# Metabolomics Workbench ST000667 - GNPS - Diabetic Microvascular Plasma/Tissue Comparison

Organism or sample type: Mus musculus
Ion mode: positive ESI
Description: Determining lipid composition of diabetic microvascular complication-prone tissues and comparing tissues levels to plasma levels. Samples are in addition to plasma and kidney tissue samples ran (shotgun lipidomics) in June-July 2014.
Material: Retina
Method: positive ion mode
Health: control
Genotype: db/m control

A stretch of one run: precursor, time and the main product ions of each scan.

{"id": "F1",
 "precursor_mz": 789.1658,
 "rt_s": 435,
 "msms": {"125.000": 78, "184.073": 1000, "786.080": 55}}

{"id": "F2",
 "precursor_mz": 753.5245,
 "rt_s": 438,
 "msms": {"203.180": 54, "294.316": 55, "295.320": 41, "307.301": 63, "308.303": 48, "361.274": 958, "362.278": 1000, "392.292": 657, "393.296": 562, "484.281": 79, "485.285": 93, "611.540": 75, "612.542": 629, "735.551": 91}}

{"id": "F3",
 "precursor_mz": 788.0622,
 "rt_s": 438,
 "msms": {"184.074": 1000, "185.076": 48}}

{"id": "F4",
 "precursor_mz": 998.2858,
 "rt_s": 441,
 "msms": {"221.084": 10, "223.063": 11, "268.973": 11, "281.050": 58, "297.079": 14, "341.018": 54, "355.070": 189, "355.098": 9, "359.030": 12, "371.100": 208, "429.087": 131, "445.125": 132, "503.110": 61, "519.132": 18, "593.168": 16, "667.192": 11, "947.219": 9, "963.253": 94, "998.284": 1000}}

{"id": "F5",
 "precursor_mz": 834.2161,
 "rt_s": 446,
 "msms": {"184.075": 21, "223.064": 32, "266.998": 32, "281.050": 69, "297.084": 34, "299.064": 27, "341.019": 73, "355.070": 324, "359.034": 16, "371.102": 333, "429.089": 147, "445.120": 130, "447.101": 22, "834.218": 1000}}

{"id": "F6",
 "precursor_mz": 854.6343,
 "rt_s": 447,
 "msms": {"59.063": 85, "655.569": 1000, "660.633": 97, "669.570": 64, "671.613": 294, "772.587": 55, "791.526": 231, "791.547": 83, "792.508": 56, "792.538": 42, "794.533": 111, "794.592": 153, "794.604": 70, "795.523": 70, "795.590": 158, "795.618": 186, "796.587": 752, "810.591": 42, "818.544": 56, "850.762": 58}}

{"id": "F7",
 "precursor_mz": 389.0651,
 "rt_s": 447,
 "msms": {"116.968": 321, "134.978": 65, "195.036": 1000, "371.055": 191, "389.065": 92}}

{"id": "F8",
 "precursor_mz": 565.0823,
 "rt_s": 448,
 "msms": {"161.095": 42, "195.035": 263, "310.995": 94, "329.010": 164, "353.040": 45, "371.054": 1000, "529.455": 104, "565.086": 80}}

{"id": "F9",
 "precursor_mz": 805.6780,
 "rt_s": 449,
 "msms": {"184.074": 261, "392.291": 107, "393.298": 83, "413.308": 196, "414.307": 268, "537.303": 12, "663.571": 20, "664.575": 145, "747.559": 17, "747.599": 29, "787.573": 26, "803.004": 13, "803.075": 17, "805.676": 1000}}

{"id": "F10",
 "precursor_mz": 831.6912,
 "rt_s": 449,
 "msms": {"184.074": 191, "566.550": 8, "632.565": 37, "637.564": 23, "646.436": 9, "679.544": 21, "679.574": 28, "771.611": 128, "772.614": 13, "773.610": 104, "773.637": 85, "831.690": 1000}}

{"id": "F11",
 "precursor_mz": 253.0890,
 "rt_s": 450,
 "msms": {"59.063": 421, "116.969": 809, "134.978": 63, "195.036": 1000, "253.089": 83}}

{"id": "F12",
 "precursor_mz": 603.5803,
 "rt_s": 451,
 "msms": {"59.063": 118, "123.117": 11, "436.466": 7, "436.478": 6, "464.449": 38, "502.493": 10, "530.495": 96, "550.632": 16, "586.419": 5, "586.454": 14, "601.635": 6, "603.581": 1000}}

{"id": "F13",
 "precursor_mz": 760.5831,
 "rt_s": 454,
 "msms": {"184.073": 174, "195.036": 49, "313.279": 9, "619.564": 136, "758.133": 8, "760.581": 1000}}

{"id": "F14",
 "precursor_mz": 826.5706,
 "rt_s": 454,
 "msms": {"164.007": 12, "184.073": 41, "515.253": 19, "526.248": 25, "628.603": 28, "632.606": 21, "639.513": 62, "663.591": 14, "685.599": 47, "690.515": 14, "721.445": 66, "739.447": 22, "766.474": 23, "766.501": 23, "782.489": 111, "783.511": 72, "783.536": 135, "783.560": 23, "808.468": 31, "826.566": 1000}}

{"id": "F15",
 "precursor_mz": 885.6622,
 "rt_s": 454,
 "msms": {"59.063": 45, "440.182": 31, "639.499": 74, "690.654": 38, "691.501": 38, "691.524": 211, "691.615": 115, "700.560": 193, "798.529": 124, "825.484": 126, "825.508": 357, "825.541": 189, "885.664": 1000}}

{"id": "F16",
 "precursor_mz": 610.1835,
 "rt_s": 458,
 "msms": {"221.084": 119, "266.997": 86, "281.051": 103, "285.012": 31, "326.965": 25, "355.068": 566, "400.982": 62, "415.035": 51, "577.122": 26, "610.181": 1000}}

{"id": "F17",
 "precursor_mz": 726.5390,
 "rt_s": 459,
 "msms": {"120.969": 30, "563.534": 28, "683.497": 229, "685.434": 555, "726.536": 1000}}

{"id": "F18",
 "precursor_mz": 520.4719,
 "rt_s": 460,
 "msms": {"107.050": 210, "149.059": 504, "163.111": 125, "167.071": 314, "205.124": 46, "219.170": 52, "391.323": 1000, "447.382": 977, "503.440": 214, "520.470": 649}}

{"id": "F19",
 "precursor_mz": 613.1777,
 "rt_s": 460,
 "msms": {"73.050": 23, "221.077": 38, "222.084": 81, "223.084": 25, "240.098": 11, "267.005": 17, "268.009": 17, "268.999": 50, "269.994": 41, "282.050": 40, "283.048": 49, "284.059": 23, "287.000": 17, "300.062": 18, "355.064": 29, "355.088": 26, "356.072": 163, "357.065": 205, "358.071": 156, "373.108": 49, "402.987": 41, "417.026": 14, "448.994": 11, "613.182": 1000}}

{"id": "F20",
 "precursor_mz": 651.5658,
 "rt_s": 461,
 "msms": {"59.063": 1000, "575.546": 89, "593.548": 241, "651.567": 817}}

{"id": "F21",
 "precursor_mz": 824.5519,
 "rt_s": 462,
 "msms": {"59.067": 13, "184.075": 91, "185.990": 9, "629.611": 11, "630.595": 33, "641.574": 6, "683.592": 80, "750.569": 42, "750.594": 18, "776.588": 12, "779.569": 28, "809.640": 55, "809.667": 68, "810.629": 6, "812.597": 6, "812.620": 60, "812.649": 44, "813.583": 25, "813.623": 13, "813.657": 6, "824.549": 1000}}

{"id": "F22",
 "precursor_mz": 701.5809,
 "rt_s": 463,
 "msms": {"59.062": 186, "123.113": 11, "524.486": 65, "685.425": 66, "685.443": 8, "701.579": 1000}}

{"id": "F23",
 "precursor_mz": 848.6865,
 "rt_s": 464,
 "msms": {"184.072": 115, "790.627": 1000}}

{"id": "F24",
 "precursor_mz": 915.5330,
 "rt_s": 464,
 "msms": {"59.064": 43, "195.036": 121, "253.089": 323, "721.502": 1000, "857.496": 45, "915.545": 89}}

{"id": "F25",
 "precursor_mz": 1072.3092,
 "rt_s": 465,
 "msms": {"221.085": 11, "223.062": 8, "266.999": 12, "281.051": 34, "297.084": 10, "299.062": 13, "341.018": 38, "355.069": 171, "359.026": 8, "371.101": 152, "415.032": 9, "429.089": 109, "445.119": 122, "503.107": 58, "519.136": 22, "577.121": 22, "799.184": 8, "815.223": 10, "1021.220": 7, "1037.267": 132, "1072.305": 1000}}

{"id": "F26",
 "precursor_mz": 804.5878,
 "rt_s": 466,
 "msms": {"322.343": 8, "335.330": 8, "385.272": 179, "420.322": 109, "508.272": 10, "641.586": 9, "663.565": 78, "761.540": 69, "804.586": 1000}}

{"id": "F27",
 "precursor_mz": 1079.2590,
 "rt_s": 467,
 "msms": {"358.060": 25, "371.103": 11, "373.095": 26, "995.859": 42, "1014.675": 42, "1018.065": 32, "1044.264": 32, "1048.073": 54, "1079.270": 1000}}

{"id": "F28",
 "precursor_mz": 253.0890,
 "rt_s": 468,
 "msms": {"59.063": 452, "116.969": 754, "134.978": 60, "195.036": 1000, "253.089": 120}}

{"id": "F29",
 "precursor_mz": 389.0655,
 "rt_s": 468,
 "msms": {"116.967": 348, "195.036": 1000, "371.052": 187, "389.062": 66}}

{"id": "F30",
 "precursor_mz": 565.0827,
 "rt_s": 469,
 "msms": {"116.967": 49, "195.035": 294, "310.997": 73, "329.008": 151, "371.052": 1000, "463.417": 103, "519.474": 448, "520.478": 41, "529.463": 98, "547.475": 242, "565.079": 67}}

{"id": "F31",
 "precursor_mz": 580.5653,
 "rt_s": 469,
 "msms": {"250.255": 262, "264.266": 1000, "282.283": 220, "292.293": 149, "293.177": 60, "562.551": 985, "562.569": 494, "580.569": 863}}

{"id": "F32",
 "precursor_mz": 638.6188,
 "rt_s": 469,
 "msms": {"59.063": 125, "289.257": 49, "290.256": 43, "291.258": 60, "313.274": 172, "314.276": 198, "314.295": 34, "315.276": 214, "341.300": 47, "363.272": 36, "363.290": 103, "364.292": 296, "365.296": 214, "562.555": 45, "602.523": 47, "602.575": 47, "603.524": 830, "603.566": 63, "620.605": 48, "621.534": 299, "621.562": 151, "638.614": 1000}}

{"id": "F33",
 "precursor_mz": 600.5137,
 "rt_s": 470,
 "msms": {"277.184": 171, "309.277": 338, "315.279": 91, "329.293": 140, "340.289": 95, "355.277": 676, "383.305": 251, "383.317": 1000, "415.263": 52, "439.370": 580, "439.399": 107, "473.386": 167, "529.472": 531, "547.464": 180, "565.429": 244, "565.503": 244}}

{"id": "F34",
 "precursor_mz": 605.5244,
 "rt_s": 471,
 "msms": {"59.063": 155, "217.018": 432, "411.047": 385, "541.444": 18, "569.448": 116, "569.469": 24, "605.524": 1000}}

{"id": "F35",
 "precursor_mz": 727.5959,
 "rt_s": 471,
 "msms": {"59.061": 148, "195.039": 142, "253.086": 50, "253.094": 293, "533.357": 108, "686.432": 205, "727.595": 1000}}

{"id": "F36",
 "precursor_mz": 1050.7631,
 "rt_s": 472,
 "msms": {"184.073": 57, "857.641": 190, "981.631": 165, "992.711": 1000, "1040.708": 289, "1050.759": 240}}

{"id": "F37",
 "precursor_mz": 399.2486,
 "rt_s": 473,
 "msms": {"101.094": 86, "199.069": 242, "199.088": 73, "217.022": 442, "240.909": 80, "256.959": 193, "274.968": 57, "299.165": 94, "338.965": 1000, "338.986": 226, "399.252": 469}}

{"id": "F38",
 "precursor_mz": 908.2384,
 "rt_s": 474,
 "msms": {"223.064": 22, "266.998": 26, "281.052": 51, "285.006": 11, "297.082": 24, "299.062": 21, "341.017": 58, "355.070": 230, "359.028": 22, "371.101": 264, "429.088": 108, "445.118": 164, "503.100": 13, "503.120": 15, "519.136": 35, "521.122": 30, "908.236": 1000}}

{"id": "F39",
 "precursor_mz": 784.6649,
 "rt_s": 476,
 "msms": {"264.269": 228, "586.589": 135, "604.600": 442, "622.612": 61, "766.652": 1000, "784.666": 511}}

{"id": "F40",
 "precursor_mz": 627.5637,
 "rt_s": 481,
 "msms": {"59.063": 225, "59.072": 30, "195.031": 19, "195.041": 25, "237.085": 27, "311.249": 157, "355.287": 92, "356.281": 34, "385.283": 35, "522.440": 41, "609.594": 154, "617.501": 88, "627.559": 1000}}

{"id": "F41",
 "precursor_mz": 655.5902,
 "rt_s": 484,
 "msms": {"59.064": 329, "60.067": 103, "123.119": 31, "195.033": 13, "638.642": 48, "655.600": 1000}}

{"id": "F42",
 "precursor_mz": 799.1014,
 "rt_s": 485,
 "msms": {"217.019": 483, "411.046": 1000, "605.076": 291, "799.103": 168}}

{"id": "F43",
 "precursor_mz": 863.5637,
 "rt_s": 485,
 "msms": {"116.968": 66, "195.038": 702, "208.003": 113, "217.023": 153, "411.058": 79, "533.473": 60, "569.464": 259, "668.537": 493, "669.495": 269, "669.524": 488, "669.552": 281, "803.454": 37, "863.554": 1000}}

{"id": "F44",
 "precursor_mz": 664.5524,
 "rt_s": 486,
 "msms": {"161.095": 77, "189.161": 54, "203.107": 77, "203.179": 66, "204.183": 78, "269.226": 127, "270.227": 87, "271.238": 61, "287.233": 82, "288.241": 191, "289.243": 67, "341.306": 551, "342.307": 1000, "343.312": 578, "361.269": 101, "362.277": 185, "363.281": 165, "473.393": 80, "529.457": 191, "545.456": 41, "608.386": 66, "628.545": 55, "629.540": 339, "647.553": 670}}

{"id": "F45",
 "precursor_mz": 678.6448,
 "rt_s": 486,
 "msms": {"59.064": 146, "262.256": 26, "602.620": 10, "605.504": 39, "667.523": 221, "676.433": 31, "678.651": 1000}}

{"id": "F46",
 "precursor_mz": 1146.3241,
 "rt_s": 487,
 "msms": {"221.084": 7, "223.062": 6, "266.999": 9, "281.051": 25, "295.104": 6, "297.079": 8, "299.061": 6, "341.018": 28, "355.070": 134, "359.029": 9, "371.101": 122, "429.088": 106, "445.119": 103, "503.107": 44, "519.136": 18, "577.126": 11, "651.141": 7, "1095.257": 10, "1111.284": 119, "1146.323": 1000}}

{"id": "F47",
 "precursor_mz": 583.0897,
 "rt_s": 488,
 "msms": {"195.036": 1000, "329.002": 93, "371.055": 823, "389.063": 527, "565.063": 40, "565.085": 192}}

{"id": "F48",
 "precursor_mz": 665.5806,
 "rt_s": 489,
 "msms": {"203.180": 40, "204.184": 38, "217.020": 27, "270.230": 59, "271.235": 29, "287.235": 56, "288.240": 88, "289.244": 62, "290.245": 41, "341.306": 141, "342.307": 366, "343.311": 417, "344.316": 174, "361.267": 35, "362.278": 87, "363.285": 81, "364.283": 69, "592.518": 21, "609.397": 18, "628.536": 29, "629.543": 31, "630.542": 268, "647.558": 60, "648.554": 382, "665.580": 1000}}

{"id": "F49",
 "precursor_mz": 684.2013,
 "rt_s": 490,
 "msms": {"207.032": 20, "221.084": 54, "225.042": 13, "267.000": 20, "281.050": 36, "295.104": 14, "341.018": 193, "355.070": 144, "359.029": 36, "400.985": 22, "429.089": 329, "489.054": 15, "684.202": 1000}}

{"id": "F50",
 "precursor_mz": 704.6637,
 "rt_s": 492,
 "msms": {"59.062": 184, "313.265": 9, "628.602": 35, "704.664": 1000}}

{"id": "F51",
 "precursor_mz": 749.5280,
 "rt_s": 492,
 "msms": {"217.019": 143, "218.023": 92, "555.476": 92, "667.521": 1000, "749.539": 54}}
